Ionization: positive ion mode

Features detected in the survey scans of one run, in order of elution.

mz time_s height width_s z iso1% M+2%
472.377 1049 3.7e1 4 - - -
775.245 1049 3.7e1 6 - - -
613.512 1049 1.2e2 8 - - -
546.500 1049 1.1e2 14 - - -
650.666 1049 1.1e2 27 - - -
554.567 1049 1.0e2 9 1 51 -
526.537 1049 8.8e1 15 - - -
703.555 1049 8.4e1 4 - - -
417.315 1049 7.9e1 12 - - -
701.228 1049 5.8e1 10 - - -
697.605 1049 5.1e1 3 - - -
354.292 1049 4.8e1 9 - - -
403.310 1049 4.8e1 7 - - -
733.563 1050 9.6e1 14 - - -
630.602 1050 9.0e1 15 - - -
657.567 1050 8.7e1 9 - - -
540.562 1050 8.6e1 3 - - -
749.542 1050 7.8e1 3 - - -
767.533 1050 6.6e1 7 - - -
807.597 1050 5.5e1 3 - - -
673.538 1050 4.0e1 5 - - -
720.722 1050 3.5e1 5 - - -
629.527 1050 8.9e1 3 - - -
411.360 1050 7.7e1 7 - - -
462.400 1050 6.7e1 12 - - -
689.204 1050 5.6e1 5 3 193 -
470.464 1050 4.9e1 7 - - -
745.585 1050 4.6e1 15 - - -
367.325 1050 4.4e1 4 - - -
762.235 1050 4.2e1 9 - - -
426.397 1050 3.7e1 4 - - -
574.524 1051 1.2e2 7 - - -
545.478 1051 1.0e2 13 - - -
516.450 1051 9.4e1 17 - - -
415.308 1051 9.2e1 5 - - -
380.329 1051 8.2e1 5 - - -
647.637 1051 6.6e1 5 - - -
457.351 1051 6.1e1 5 - - -
673.650 1051 4.4e1 4 - - -
506.468 1051 1.1e2 12 - - -
624.642 1051 9.7e1 6 - - -
455.401 1051 9.3e1 5 - - -
561.510 1051 9.3e1 4 - - -
537.513 1051 9.1e1 6 - - -
705.532 1051 8.2e1 10 - - -
405.325 1051 6.7e1 10 - - -
653.559 1051 6.0e1 4 - - -
565.458 1051 5.6e1 6 - - -
690.553 1051 5.5e1 8 - - -
773.249 1051 5.1e1 4 - - -
786.638 1051 5.0e1 5 - - -
505.333 1051 4.3e1 6 - - -
438.397 1052 1.1e2 2 - - -
530.453 1052 9.8e1 8 - - -
439.402 1052 8.8e1 3 - - -
435.370 1052 7.4e1 8 - - -
338.349 1052 5.3e1 14 - - -
611.635 1052 4.8e1 2 - - -
846.683 1052 3.1e1 3 - - -
574.536 1052 1.1e2 14 - - -
545.483 1052 1.0e2 5 - - -
503.435 1052 1.0e2 8 - - -
619.573 1052 1.0e2 3 - - -
568.586 1052 9.6e1 13 - - -
599.509 1052 9.5e1 8 - - -
712.617 1052 8.1e1 6 - - -
654.568 1052 7.7e1 8 - - -
397.350 1052 7.6e1 9 - - -
717.566 1052 5.4e1 5 - - -
702.703 1052 4.9e1 7 - - -
336.303 1052 4.5e1 6 - - -
731.571 1052 4.4e1 5 - - -
182.195 1052 3.4e1 6 - - -
536.181 1052 3.4e1 4 - - -
645.520 1053 1.1e2 7 1 54 -
610.542 1053 1.1e2 4 - - -
554.560 1053 1.1e2 18 - - -
521.485 1053 1.1e2 9 - - -
598.523 1053 1.1e2 8 - - -
504.443 1053 1.0e2 5 - - -
726.623 1053 7.1e1 10 - - -
611.527 1053 7.1e1 4 - - -
474.390 1053 6.9e1 7 - - -
688.683 1053 6.5e1 14 - - -
661.496 1053 6.5e1 6 - - -
658.636 1053 6.2e1 6 - - -
512.531 1053 5.8e1 5 - - -
444.353 1053 5.1e1 6 - - -
195.126 1053 4.6e1 12 - - -
679.709 1053 4.5e1 3 - - -
484.499 1053 4.1e1 3 - - -
691.695 1053 3.9e1 5 - - -
359.243 1053 3.7e1 2 - - -
617.481 1053 8.0e1 4 - - -
399.324 1053 6.3e1 6 - - -
102.092 1053 5.9e1 19 - - -
623.536 1053 5.7e1 5 - - -
354.289 1053 5.5e1 9 - - -
420.355 1053 5.0e1 4 - - -
182.192 1053 3.9e1 7 - - -
416.313 1053 3.7e1 7 - - -
453.414 1054 9.2e1 19 - - -
501.420 1054 8.9e1 9 - - -
664.674 1054 8.6e1 8 - - -
676.681 1054 8.4e1 15 - - -
712.628 1054 8.1e1 4 - - -
541.463 1054 7.8e1 7 - - -
595.612 1054 7.1e1 8 - - -
772.638 1054 7.0e1 3 - - -
483.460 1054 6.5e1 3 - - -
661.635 1054 6.5e1 5 - - -
525.416 1054 5.8e1 8 - - -
291.258 1054 5.7e1 17 - - -
617.592 1054 4.8e1 4 - - -
570.607 1054 4.2e1 7 - - -
489.421 1054 9.0e1 3 - - -
659.539 1054 8.0e1 6 - - -
639.543 1054 7.8e1 3 - - -
577.552 1054 7.5e1 8 - - -
610.199 1054 7.2e1 6 - - -
633.625 1054 6.3e1 3 - - -
435.377 1054 6.0e1 7 - - -
717.578 1054 5.9e1 4 - - -
749.562 1054 5.5e1 8 - - -
790.611 1054 4.7e1 6 - - -
999.308 1054 4.1e1 8 - - -
583.494 1055 7.6e1 5 - - -
678.695 1055 6.8e1 5 - - -
514.435 1055 6.8e1 11 - - -
788.619 1055 5.0e1 5 - - -
458.372 1055 4.5e1 6 - - -
229.145 1055 4.5e1 11 - - -
367.329 1055 3.8e1 3 - - -
558.481 1055 1.1e2 7 - - -
480.444 1055 1.0e2 18 - - -
616.484 1055 9.1e1 9 - - -
450.403 1055 8.0e1 25 - - -
597.624 1055 5.9e1 8 - - -
563.446 1055 4.9e1 6 - - -
732.569 1055 4.7e1 5 - - -
998.319 1055 4.2e1 7 - - -
646.627 1056 1.2e2 6 - - -
464.422 1056 1.1e2 8 - - -
478.442 1056 1.0e2 8 - - -
689.534 1056 7.7e1 10 - - -
660.523 1056 7.2e1 3 - - -
561.519 1056 6.9e1 4 - - -
446.342 1056 6.1e1 6 - - -
431.340 1056 5.9e1 19 - - -
523.871 1056 4.3e1 4 - - -
259.156 1056 3.3e1 6 - - -
605.575 1056 8.0e1 5 - - -
540.453 1056 7.6e1 5 - - -
232.018 1056 7.3e1 5 - - -
692.708 1056 5.9e1 10 - - -
690.706 1056 5.6e1 4 - - -
406.345 1056 4.1e1 4 - - -
149.026 1056 3.6e1 5 - - -
451.399 1057 9.5e1 5 - - -
751.541 1057 7.6e1 4 - - -
669.566 1057 6.7e1 4 - - -
229.149 1057 6.2e1 3 - - -
385.300 1057 6.0e1 9 - - -
652.687 1057 5.8e1 5 - - -
706.537 1057 4.5e1 5 - - -
597.634 1057 4.2e1 4 - - -
315.188 1057 3.5e1 5 - - -
459.347 1057 1.1e2 6 - - -
425.375 1057 9.2e1 12 - - -
616.591 1057 8.7e1 7 - - -
676.673 1057 8.1e1 4 - - -
490.437 1057 7.3e1 3 - - -
619.455 1057 7.1e1 5 - - -
688.541 1057 5.5e1 6 - - -
470.466 1057 4.3e1 4 - - -
173.083 1057 3.5e1 4 - - -
429.325 1058 1.2e2 33 - - -
313.241 1058 1.1e2 19 - - -
674.662 1058 8.8e1 13 - - -
488.400 1058 7.9e1 5 - - -
621.423 1058 5.2e1 4 - - -
505.332 1058 5.0e1 7 - - -
795.571 1058 4.3e1 5 - - -
601.499 1058 1.2e2 5 - - -
371.283 1058 8.7e1 12 - - -
449.391 1058 8.4e1 5 - - -
399.315 1058 8.2e1 9 - - -
707.511 1058 8.1e1 4 - - -
708.532 1058 6.6e1 7 - - -
625.644 1058 5.3e1 6 - - -
717.565 1058 5.0e1 4 - - -
679.702 1058 3.6e1 4 - - -
533.376 1059 1.1e2 10 - - -
559.482 1059 9.4e1 5 - - -
668.598 1059 7.3e1 4 - - -
505.322 1059 5.3e1 7 - - -
444.347 1059 4.8e1 5 - - -
373.243 1059 4.2e1 3 - - -
459.355 1059 1.1e2 11 - - -
642.564 1059 1.0e2 5 - - -
